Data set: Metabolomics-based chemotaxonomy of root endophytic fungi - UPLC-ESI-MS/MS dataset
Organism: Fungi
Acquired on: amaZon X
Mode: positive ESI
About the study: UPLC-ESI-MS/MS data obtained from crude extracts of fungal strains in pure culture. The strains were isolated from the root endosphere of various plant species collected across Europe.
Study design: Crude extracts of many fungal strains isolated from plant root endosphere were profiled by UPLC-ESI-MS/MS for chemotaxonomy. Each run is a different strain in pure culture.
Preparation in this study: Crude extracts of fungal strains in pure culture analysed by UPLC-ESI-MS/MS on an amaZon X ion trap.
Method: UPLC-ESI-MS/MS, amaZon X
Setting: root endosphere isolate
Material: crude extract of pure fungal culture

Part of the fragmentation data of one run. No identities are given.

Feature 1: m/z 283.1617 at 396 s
209.0864 55
223.1270 30
224.0276 39
224.9290 54
225.1438 41
226.0616 24
227.1070 86
235.2204 37
237.1071 28
239.0752 87
241.1053 26
242.1245 100
246.1045 24
253.0755 71
254.1295 32
263.1196 67
265.1124 90
266.0539 40

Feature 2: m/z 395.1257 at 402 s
225.1335 11
241.1420 13
243.0840 16
255.1586 9
291.1466 9
293.1246 14
319.1587 14
331.2040 26
333.1713 17
335.1403 22
337.1400 29
349.1778 24
351.1765 10
353.1453 9
359.1510 27
375.1327 13
377.1524 100
378.1253 30

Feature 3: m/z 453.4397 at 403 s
267.0127 6
285.0988 100
286.1382 10
287.1353 6
295.0646 10
302.1067 7
353.0899 20
377.1505 57
378.1771 18
391.1576 10
395.1342 88
396.1579 17
417.1968 16
423.1131 6
434.1436 9
435.1396 73
436.1177 16
437.1659 14

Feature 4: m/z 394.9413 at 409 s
241.1017 39
243.1691 25
255.1860 28
291.1622 21
293.1367 32
297.0854 25
307.1242 21
317.1671 30
331.2253 19
333.1494 35
335.0933 37
347.1732 29
349.1843 32
359.1448 29
375.1552 100
376.1377 27
377.1229 77
378.1011 69

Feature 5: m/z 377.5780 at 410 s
241.1012 27
259.0819 20
275.1038 17
291.0436 18
301.0967 29
303.1244 15
315.2314 19
315.9935 16
317.1444 38
319.0624 64
331.1553 87
333.1406 61
341.1948 36
349.2457 15
358.0829 35
359.1171 100
360.1103 29
361.1057 48

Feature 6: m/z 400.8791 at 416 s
199.1982 5
227.0961 10
245.1648 7
321.1265 18
323.1292 5
325.2156 5
335.1981 9
337.1469 7
339.1931 5
353.1755 18
355.2126 8
363.1729 17
365.1821 28
371.1951 28
381.1313 48
382.2018 9
383.1819 100
384.2472 5

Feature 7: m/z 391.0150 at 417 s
212.9809 6
259.1137 18
283.0683 7
305.1357 7
312.2730 6
329.1152 26
331.1208 23
333.0816 6
344.1754 15
345.1171 19
349.1626 8
352.0643 6
353.1791 25
371.1696 42
373.1225 45
374.1472 6
376.0641 100
377.1375 27

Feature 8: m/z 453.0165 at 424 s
285.0720 23
292.9964 12
300.0846 30
302.0497 22
311.1312 12
337.0941 13
351.0971 14
371.0678 13
377.1507 56
378.1330 12
389.1033 11
395.1903 32
407.1741 13
417.2150 24
433.1284 63
434.1141 21
435.1710 100
436.1342 26

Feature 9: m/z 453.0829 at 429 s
200.0392 8
205.0852 14
227.1130 8
256.1199 11
269.1015 9
284.0775 19
285.1100 41
301.0848 8
302.0703 34
303.1890 11
377.1209 9
393.1520 14
395.1487 13
417.1386 25
433.1659 39
434.1508 8
435.1559 100
436.1450 39

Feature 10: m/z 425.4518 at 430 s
281.1319 4
284.1713 3
285.1619 5
291.0357 3
311.1649 5
337.0967 4
347.0573 3
363.1580 3
364.1374 3
365.0552 4
379.1478 4
380.1589 8
381.1803 6
397.2020 3
406.1537 15
407.1546 100
408.1643 23
409.1594 5

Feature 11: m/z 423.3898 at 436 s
268.0847 2
285.0998 11
292.9973 2
306.1620 2
332.1606 2
335.0708 4
361.0886 5
363.2248 2
365.1440 2
378.1456 2
379.1506 17
380.1427 7
387.1664 7
388.1062 2
404.1466 5
405.1716 100
406.1869 26
407.2270 11

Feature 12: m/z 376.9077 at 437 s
253.1158 11
263.1362 10
277.1667 15
287.1682 11
313.1754 11
315.1713 36
316.1806 14
317.1175 15
319.2021 10
329.1666 53
330.1708 10
331.1827 33
333.1650 21
347.1603 53
348.1500 12
357.1511 100
358.1280 22
359.1721 33

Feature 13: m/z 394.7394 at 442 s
241.1326 11
243.1425 21
287.1559 10
315.1389 6
329.1809 11
331.1832 12
333.1448 16
334.2190 7
335.1723 7
347.1692 30
348.2023 8
349.1722 12
357.1180 24
358.1566 9
359.1548 9
375.1505 100
376.1883 28
377.1681 32

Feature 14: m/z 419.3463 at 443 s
215.0171 3
219.0534 4
326.2915 4
347.2344 4
353.2386 5
357.1000 8
359.1807 4
365.2458 11
366.1900 3
375.1627 14
376.1159 8
383.1770 35
384.1982 8
385.1678 4
400.2276 13
401.2251 100
402.2231 26
403.1549 4

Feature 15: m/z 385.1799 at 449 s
149.1516 6
213.1606 4
215.1622 8
231.0944 10
241.1340 5
255.1428 9
267.1522 4
281.2264 4
319.1953 4
321.1708 9
337.1937 8
339.2601 16
349.2592 22
350.1767 10
365.2022 13
366.2256 5
367.2308 100
368.1952 28

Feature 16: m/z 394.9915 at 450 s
225.1288 14
241.1385 24
243.1068 100
244.1208 18
289.1584 20
291.1586 19
293.1307 16
307.2032 17
317.1721 18
331.1882 33
333.1234 22
335.1700 24
349.1551 44
359.1801 25
375.1662 39
376.1795 16
377.1547 92
378.1511 17

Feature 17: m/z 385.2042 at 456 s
201.1416 7
213.1619 8
227.0942 6
239.1204 6
271.1055 7
279.1029 7
297.1422 6
307.1309 6
321.2016 7
325.1374 7
337.2324 11
339.1964 22
340.1988 6
347.1691 12
349.2281 26
365.1987 51
366.1432 25
367.1863 100

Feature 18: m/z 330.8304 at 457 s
133.1166 1
231.1689 3
239.1489 1
241.1779 5
242.2570 1
259.2183 2
266.2119 49
267.2464 10
268.2556 4
284.2226 100
285.2521 18
286.1798 2
294.2205 4
312.2180 39
313.2145 10
314.2289 4

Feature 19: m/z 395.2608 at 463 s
211.1058 22
241.1516 21
243.1362 67
289.1083 25
291.1574 50
293.1302 32
305.1889 26
307.1305 31
317.1612 33
331.1717 35
333.1989 18
335.1658 47
337.1693 25
349.1699 66
359.1280 38
375.1357 33
377.1786 100
378.1514 31

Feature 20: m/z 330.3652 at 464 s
242.0530 14
259.0930 34
261.0886 23
266.2166 66
267.2973 14
273.2018 16
275.0976 21
282.2401 13
284.2734 100
285.2240 32
287.1724 18
289.0870 13
298.1490 29
303.0193 22
310.2849 18
312.1910 67
313.1365 75
314.2112 16

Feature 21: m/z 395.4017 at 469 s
225.1458 16
241.1024 37
243.1151 51
263.1368 20
289.1276 24
291.1532 24
293.1323 24
307.2010 23
317.1768 24
331.1757 44
333.1614 17
335.1595 48
349.1765 69
350.1818 17
359.1529 31
377.1787 100
378.1484 16
379.1870 16

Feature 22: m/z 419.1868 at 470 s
275.1344 4
293.0061 5
329.1714 4
361.1145 6
365.2505 13
366.2174 5
371.2364 4
373.1348 30
374.1711 8
375.1860 10
381.1879 7
382.2105 5
383.1874 27
399.1710 26
400.2356 9
401.1686 100
402.1208 16
403.9967 7

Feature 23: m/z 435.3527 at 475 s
267.1385 6
359.2011 3
361.1553 6
373.1566 19
374.1791 3
383.2302 3
389.1991 12
390.2091 8
391.2012 100
392.1890 21
393.2152 4
399.1577 4
401.1565 3
415.1895 3
416.1505 3
417.1442 72
418.1437 31
419.1062 7

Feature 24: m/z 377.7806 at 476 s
247.1251 13
261.0933 13
275.1060 16
291.1406 20
301.2057 14
303.1180 13
305.1489 12
315.1947 13
317.1403 25
319.1562 19
331.1724 81
332.1880 29
333.1317 21
335.1339 24
341.1533 23
359.1364 100
360.1712 23
361.1776 24

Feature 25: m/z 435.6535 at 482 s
184.1449 3
283.0818 3
352.1414 3
361.0876 5
373.1862 12
375.1873 100
377.1566 6
379.1991 3
389.1816 5
390.2078 5
391.1891 81
392.1759 22
393.1396 7
401.1457 3
416.1873 15
417.2034 71
418.1813 20
419.1269 49

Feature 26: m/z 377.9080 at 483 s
275.1360 14
291.1031 14
303.1139 14
304.1104 12
315.1580 12
317.2187 21
319.1759 27
331.2035 69
332.1287 12
333.1841 25
335.1368 15
341.1462 17
348.1563 11
349.2332 16
358.1718 12
359.1680 100
360.1214 11
361.1197 24

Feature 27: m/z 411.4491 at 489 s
241.0885 5
255.1395 6
259.1076 5
271.0681 6
284.2222 6
297.1405 7
333.2215 8
347.1864 10
348.1830 5
349.1850 6
351.1381 11
352.1845 6
365.1421 19
375.1767 23
376.2259 10
392.1966 6
393.1444 100
394.1800 20

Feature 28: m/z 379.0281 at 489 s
225.1019 12
263.1099 10
299.2052 7
303.1984 15
313.1775 10
315.1906 16
317.1927 24
319.1588 21
321.1492 11
331.1799 80
332.1956 25
333.1811 26
335.2078 11
341.1528 16
349.2040 18
359.1488 100
360.1595 27
361.1519 31

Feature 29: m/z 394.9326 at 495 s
215.1240 10
225.1226 22
241.1050 14
243.1206 100
244.1101 16
263.1330 8
279.1649 7
291.1172 15
303.0723 8
331.1418 22
333.1778 18
335.1538 11
349.1727 40
359.1100 20
375.1600 24
376.1183 12
377.1612 49
378.1840 13

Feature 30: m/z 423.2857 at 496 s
253.1255 38
289.0844 22
295.1241 76
305.0843 17
308.1467 16
339.0922 18
351.1106 100
355.0640 34
369.1200 88
377.1581 33
385.1907 51
393.2848 30
397.2477 30
401.1465 19
403.1006 39
404.1855 58
405.1913 56
406.1551 43
